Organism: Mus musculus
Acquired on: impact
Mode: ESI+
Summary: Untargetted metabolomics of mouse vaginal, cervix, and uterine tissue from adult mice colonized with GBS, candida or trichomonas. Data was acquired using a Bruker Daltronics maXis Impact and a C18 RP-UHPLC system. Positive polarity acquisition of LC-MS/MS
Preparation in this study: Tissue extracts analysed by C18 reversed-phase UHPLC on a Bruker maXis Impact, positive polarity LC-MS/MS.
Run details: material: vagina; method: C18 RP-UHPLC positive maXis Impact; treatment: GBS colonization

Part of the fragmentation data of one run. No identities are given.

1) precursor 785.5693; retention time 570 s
146.980 22
184.071 100
185.074 6
577.506 6
599.488 10
600.491 4
723.477 11
724.482 5
782.550 20
783.555 10

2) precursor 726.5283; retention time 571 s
146.980 50
184.070 100
363.282 84
364.257 17
364.284 28
540.466 42
541.474 20
664.457 29
723.533 18
724.519 17

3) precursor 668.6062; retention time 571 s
283.259 100
284.262 19
311.290 95
312.293 21
668.606 41

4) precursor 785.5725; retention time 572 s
146.980 21
184.071 100
185.074 5
577.507 6
599.488 10
723.479 11
724.484 5
729.469 4
782.551 20
783.555 9

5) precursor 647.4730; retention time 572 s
311.289 1
333.197 1
335.179 1
335.215 11
336.215 2
391.239 7
392.242 2
644.444 9
645.458 15
647.474 100

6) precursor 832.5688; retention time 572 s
146.980 44
184.070 100
647.489 33
648.491 15
649.503 33
651.521 15
771.478 30
773.492 27
830.552 55
832.566 42

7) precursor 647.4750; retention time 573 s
333.198 4
334.201 2
335.213 12
336.214 3
391.238 6
393.241 2
625.069 2
644.446 14
645.456 15
647.472 100

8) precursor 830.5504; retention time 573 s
146.980 53
184.071 100
647.489 43
648.492 19
649.503 42
650.509 15
771.478 40
772.477 15
773.493 37
830.553 54

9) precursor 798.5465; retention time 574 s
146.980 16
184.071 100
185.074 7
613.468 17
615.482 8
737.453 13
739.471 8
780.538 7
796.527 13
798.545 14

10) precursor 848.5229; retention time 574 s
146.979 36
184.070 60
597.474 26
663.486 22
721.467 39
780.534 100
781.539 48
782.548 33
787.473 23
846.544 22

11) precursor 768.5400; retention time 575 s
146.979 5
184.070 100
185.073 5
341.300 7
627.522 24
628.526 12
766.558 8

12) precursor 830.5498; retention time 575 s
146.979 52
184.070 100
647.490 31
648.491 14
649.506 38
650.507 13
771.477 30
772.482 16
773.493 32
830.552 45

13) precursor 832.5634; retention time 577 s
146.979 55
184.070 100
647.487 41
649.503 38
771.479 38
772.480 20
773.496 39
774.501 20
830.553 49
832.565 48

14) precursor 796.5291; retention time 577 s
146.979 25
184.070 100
185.074 9
613.469 23
614.476 8
653.532 7
737.459 17
739.471 8
780.538 11
796.529 14

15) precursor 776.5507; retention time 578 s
86.095 10
146.979 100
164.990 8
184.070 59
575.492 37
576.495 10
597.472 74
598.478 21
721.463 77
722.468 21

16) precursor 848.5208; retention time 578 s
146.979 36
184.071 51
597.475 25
663.486 15
665.496 15
721.464 32
780.537 100
781.541 44
782.547 28
787.471 16

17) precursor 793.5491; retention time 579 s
146.979 29
164.006 19
184.070 100
613.467 15
649.503 19
650.505 9
737.455 14
747.476 12
790.522 20
791.527 9

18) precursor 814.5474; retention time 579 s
146.979 12
184.070 100
185.073 7
755.483 12
756.489 6
811.575 4
812.502 11
814.552 12

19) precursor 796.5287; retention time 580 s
146.979 20
184.070 100
185.073 7
613.468 20
614.470 8
737.458 22
738.459 8
780.532 12
781.534 6
796.527 19

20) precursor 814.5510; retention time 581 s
146.980 11
184.070 100
185.073 6
755.483 12
756.487 6
812.502 11
814.551 10

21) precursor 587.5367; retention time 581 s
245.109 2
585.406 9
587.536 100

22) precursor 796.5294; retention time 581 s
146.979 22
184.069 100
613.467 22
614.471 10
615.479 5
653.536 6
737.457 20
738.461 9
780.532 8
796.527 17

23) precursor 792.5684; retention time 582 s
146.979 40
164.006 19
184.070 100
613.467 15
649.503 25
730.470 25
737.460 15
747.478 17
789.541 19
790.524 28

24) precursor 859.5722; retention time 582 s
146.979 35
184.071 63
207.995 31
673.503 25
674.505 12
788.535 13
797.490 17
856.558 24
857.568 18
859.572 100

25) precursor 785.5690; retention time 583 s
146.979 15
184.070 100
185.073 5
599.485 6
723.476 6
729.466 5
782.547 10
783.550 5

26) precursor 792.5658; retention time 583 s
146.979 40
164.005 19
184.070 100
613.466 16
649.502 23
730.469 23
737.455 18
747.476 14
789.544 20
790.525 22

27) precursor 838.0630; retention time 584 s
146.979 13
184.070 100
185.072 5
651.518 33
652.522 14
775.499 5
781.493 10
834.579 14
835.584 7
838.058 67

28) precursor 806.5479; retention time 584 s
146.979 100
184.070 59
601.506 25
623.487 54
624.492 26
625.501 19
747.477 53
748.482 22
749.490 20
806.549 86

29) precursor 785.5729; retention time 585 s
146.979 14
184.070 100
185.073 6
599.484 5
723.474 6
729.467 4
782.547 10
783.553 5

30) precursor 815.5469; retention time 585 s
146.980 19
184.070 100
185.073 6
631.494 7
637.466 5
755.480 20
756.484 9
812.499 8
813.513 7
815.545 75
